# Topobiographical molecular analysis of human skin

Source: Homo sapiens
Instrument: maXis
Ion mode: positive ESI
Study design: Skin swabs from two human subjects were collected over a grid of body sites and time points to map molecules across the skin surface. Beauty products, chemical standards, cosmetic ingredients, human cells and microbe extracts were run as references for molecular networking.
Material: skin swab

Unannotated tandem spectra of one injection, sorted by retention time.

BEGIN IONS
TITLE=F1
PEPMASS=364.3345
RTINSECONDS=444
151.096 100
347.314 73
133.085 27
348.319 16
197.224 6
285.277 6
152.100 5
END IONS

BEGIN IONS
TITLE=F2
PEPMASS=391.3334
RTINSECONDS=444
195.122 100
133.086 69
177.113 23
285.276 18
151.095 17
196.126 16
347.312 10
125.131 8
113.133 8
178.113 7
141.113 7
303.280 7
241.255 6
264.188 6
END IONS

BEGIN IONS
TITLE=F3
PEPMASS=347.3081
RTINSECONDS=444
151.096 100
133.086 28
152.099 15
107.071 14
125.134 10
99.120 9
141.165 8
251.168 8
303.138 8
331.297 8
121.088 7
123.016 7
134.090 7
153.099 7
END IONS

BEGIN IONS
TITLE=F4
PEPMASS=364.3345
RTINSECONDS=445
347.313 100
151.096 71
133.086 24
348.314 17
141.162 11
325.270 9
285.279 6
326.273 6
105.038 5
159.123 5
243.099 5
107.069 5
152.097 5
274.123 5
END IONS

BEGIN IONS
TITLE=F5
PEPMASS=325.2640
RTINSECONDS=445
285.277 100
109.098 63
303.293 61
149.134 49
225.051 47
248.158 47
219.193 41
286.275 41
323.298 39
125.129 37
168.143 37
267.271 36
103.069 34
117.094 34
END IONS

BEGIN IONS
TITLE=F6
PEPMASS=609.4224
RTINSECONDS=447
411.359 100
429.371 43
393.349 30
412.369 26
105.068 16
191.057 15
131.084 11
383.374 10
295.193 10
395.360 9
107.083 9
143.082 9
285.251 9
431.383 9
END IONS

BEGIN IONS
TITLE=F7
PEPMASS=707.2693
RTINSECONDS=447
365.136 100
366.140 35
705.472 13
705.445 11
367.141 9
269.178 7
135.084 7
526.393 7
703.453 7
227.135 6
177.089 6
183.103 6
205.130 6
215.030 6
END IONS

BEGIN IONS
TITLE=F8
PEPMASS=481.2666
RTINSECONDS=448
466.389 100
283.264 58
141.114 46
479.316 42
467.374 34
245.136 33
193.117 31
447.321 31
185.134 28
291.205 28
233.152 27
341.110 27
171.137 26
134.089 25
END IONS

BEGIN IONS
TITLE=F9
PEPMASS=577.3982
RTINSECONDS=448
309.275 100
310.281 46
568.898 24
133.084 14
337.107 12
365.137 12
575.391 10
569.401 8
569.901 8
574.358 8
575.454 8
571.378 7
496.432 7
199.098 6
END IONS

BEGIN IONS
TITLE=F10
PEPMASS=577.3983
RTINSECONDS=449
309.277 100
568.895 30
569.397 28
575.433 21
574.430 15
310.279 15
571.369 15
539.393 13
571.869 11
265.153 10
569.901 10
133.085 10
575.390 10
261.114 9
END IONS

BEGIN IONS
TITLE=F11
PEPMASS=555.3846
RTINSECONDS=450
309.278 100
546.885 36
310.281 31
549.863 20
547.381 16
553.267 12
549.363 11
133.084 11
553.376 9
239.165 8
553.428 8
209.154 8
221.144 8
538.383 7
END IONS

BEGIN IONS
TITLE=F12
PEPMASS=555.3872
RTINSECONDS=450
309.277 100
546.883 45
547.390 23
310.280 20
549.358 19
553.363 14
549.865 13
553.273 13
547.883 10
211.130 7
313.269 6
151.072 5
362.263 5
474.281 5
END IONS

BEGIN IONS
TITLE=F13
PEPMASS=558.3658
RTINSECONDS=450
309.279 100
555.396 70
310.283 40
555.897 37
547.389 28
556.405 23
549.858 16
549.364 15
339.281 11
177.113 9
133.084 9
189.171 9
261.152 9
546.883 7
END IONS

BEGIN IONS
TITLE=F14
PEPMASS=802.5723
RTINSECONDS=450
283.262 100
284.267 30
227.168 18
425.298 14
785.552 14
786.565 12
121.066 12
325.213 11
799.521 11
111.072 11
155.089 11
196.124 11
247.101 11
269.909 11
END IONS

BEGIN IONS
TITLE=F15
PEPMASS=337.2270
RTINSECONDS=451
335.255 100
179.090 83
249.133 79
287.161 79
311.717 79
147.120 76
222.161 72
250.267 72
320.288 72
121.070 69
137.024 66
203.172 66
298.270 66
END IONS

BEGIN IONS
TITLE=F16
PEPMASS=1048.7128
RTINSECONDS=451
309.278 100
310.279 34
311.280 16
105.064 14
559.293 11
457.345 9
1046.691 9
1031.747 8
1029.766 7
184.113 7
214.171 7
256.183 7
227.145 6
228.122 6
END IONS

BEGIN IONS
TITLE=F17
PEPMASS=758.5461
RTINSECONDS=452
283.262 100
365.135 20
284.265 19
741.534 18
337.097 17
755.522 12
366.147 11
141.120 11
756.532 11
742.538 10
409.337 10
267.168 9
157.101 9
463.116 9
END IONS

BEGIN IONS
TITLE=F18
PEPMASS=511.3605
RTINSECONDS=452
309.279 100
502.857 38
310.280 30
505.833 19
503.359 19
505.336 18
503.857 12
506.345 10
193.119 9
107.083 8
495.367 8
509.352 8
469.363 7
195.140 7
END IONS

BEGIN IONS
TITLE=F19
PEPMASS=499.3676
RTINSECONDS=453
439.352 100
191.180 78
119.086 75
175.147 71
189.165 61
249.185 54
309.274 47
217.192 40
161.133 39
313.275 36
440.364 34
190.166 33
310.281 33
203.179 32
END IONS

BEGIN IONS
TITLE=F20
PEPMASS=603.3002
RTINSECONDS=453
365.130 100
483.365 95
601.405 93
262.107 88
325.191 83
123.120 76
203.011 73
142.938 71
569.406 71
406.262 68
185.083 63
302.218 63
601.337 63
141.113 61
END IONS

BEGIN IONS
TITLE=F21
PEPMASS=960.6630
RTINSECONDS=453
309.278 100
310.281 21
943.659 11
944.656 8
END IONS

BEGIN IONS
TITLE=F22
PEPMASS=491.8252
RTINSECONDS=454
309.276 100
491.833 74
483.324 46
483.828 38
489.361 31
310.282 30
121.101 27
133.085 24
481.347 20
480.847 18
489.857 16
481.844 15
475.387 14
455.332 11
END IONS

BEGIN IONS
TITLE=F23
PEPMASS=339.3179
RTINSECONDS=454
337.101 100
321.314 12
123.118 12
167.147 10
257.250 10
139.148 10
97.066 9
163.077 8
303.302 8
238.038 8
315.220 8
135.118 7
197.081 7
153.126 7
END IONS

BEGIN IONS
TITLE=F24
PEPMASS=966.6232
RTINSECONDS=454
963.691 100
962.697 88
683.388 40
309.278 35
961.673 33
961.715 29
581.341 28
493.359 27
964.669 26
329.281 25
166.082 24
465.305 23
947.663 23
252.130 21
END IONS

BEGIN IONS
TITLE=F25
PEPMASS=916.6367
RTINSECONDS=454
309.278 100
310.281 14
899.627 9
900.633 7
677.971 5
END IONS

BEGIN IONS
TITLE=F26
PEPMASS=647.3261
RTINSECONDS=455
337.102 100
527.389 71
528.381 70
435.308 43
357.207 40
239.088 39
645.432 37
227.123 35
142.940 34
243.138 29
439.295 28
205.195 26
366.143 26
576.495 26
END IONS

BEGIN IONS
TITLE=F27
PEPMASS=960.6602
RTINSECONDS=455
309.277 100
310.281 34
139.087 18
438.920 18
279.186 17
635.448 16
109.101 16
529.015 16
604.297 16
958.676 16
161.134 15
281.119 15
397.299 15
902.638 15
END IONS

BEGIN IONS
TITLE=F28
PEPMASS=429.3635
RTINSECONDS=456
427.308 100
393.355 86
411.361 86
313.247 43
359.289 43
281.228 39
145.104 39
345.271 34
173.135 33
299.235 33
412.361 33
309.247 32
159.113 31
331.267 31
END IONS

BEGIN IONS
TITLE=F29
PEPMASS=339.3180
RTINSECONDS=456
337.103 100
303.307 31
163.147 18
149.132 13
135.119 11
195.175 11
163.074 11
109.102 11
153.127 11
321.313 11
111.115 10
185.152 10
209.190 9
257.255 9
END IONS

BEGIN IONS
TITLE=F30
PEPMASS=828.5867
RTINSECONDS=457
309.278 100
310.281 21
811.577 7
812.569 5
133.085 4
END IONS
